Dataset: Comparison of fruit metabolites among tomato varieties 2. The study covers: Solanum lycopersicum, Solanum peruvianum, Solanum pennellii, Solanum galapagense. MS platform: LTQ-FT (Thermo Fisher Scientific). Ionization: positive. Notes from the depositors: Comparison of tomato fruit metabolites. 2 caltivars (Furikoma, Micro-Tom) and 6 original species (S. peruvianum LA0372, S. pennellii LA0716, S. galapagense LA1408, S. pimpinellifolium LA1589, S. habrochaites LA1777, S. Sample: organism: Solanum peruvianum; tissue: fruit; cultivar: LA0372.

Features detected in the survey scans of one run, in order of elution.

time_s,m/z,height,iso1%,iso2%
1199,610.397,7.2e5,34,-
1199,542.792,1.8e5,-,-
1201,533.776,9.7e5,49,-
1201,1066.550,2.1e5,-,-
1201,610.384,8.5e4,-,-
1203,473.203,1.0e5,-,-
1203,449.167,9.1e4,-,-
1203,977.298,7.7e4,43,-
1207,611.162,1.5e6,30,5
1207,1050.555,9.6e5,54,15
1207,376.040,2.7e5,-,-
1208,525.779,1.1e6,57,-
1208,594.402,8.7e5,35,-
1208,623.200,2.1e5,24,-
1208,534.294,2.0e5,48,-
1208,525.770,1.5e5,59,-
1210,457.157,1.8e5,14,-
1212,540.766,1.2e6,52,-
1212,1080.530,1.0e6,61,-
1212,624.377,1.0e6,31,-
1212,462.323,3.4e5,18,-
1212,619.211,3.2e5,-,-
1212,533.261,3.0e5,-,-
1212,549.281,2.6e5,60,-
1214,369.119,2.6e5,14,-
1220,653.208,1.2e5,-,-
1223,476.192,2.1e5,-,-
1225,252.087,4.0e5,10,-
1225,235.181,3.0e5,-,-
1225,473.202,1.6e5,-,-
1225,622.359,1.1e5,32,-
1225,539.758,9.6e4,55,-
1225,1078.508,8.2e4,51,-
1227,492.187,9.1e4,-,-
1229,235.181,3.4e5,-,-
1229,252.087,1.5e5,27,-
1231,142.098,7.0e4,-,-
1233,1050.555,1.7e5,46,-
1233,525.779,1.7e5,38,-
1233,594.403,1.4e5,-,-
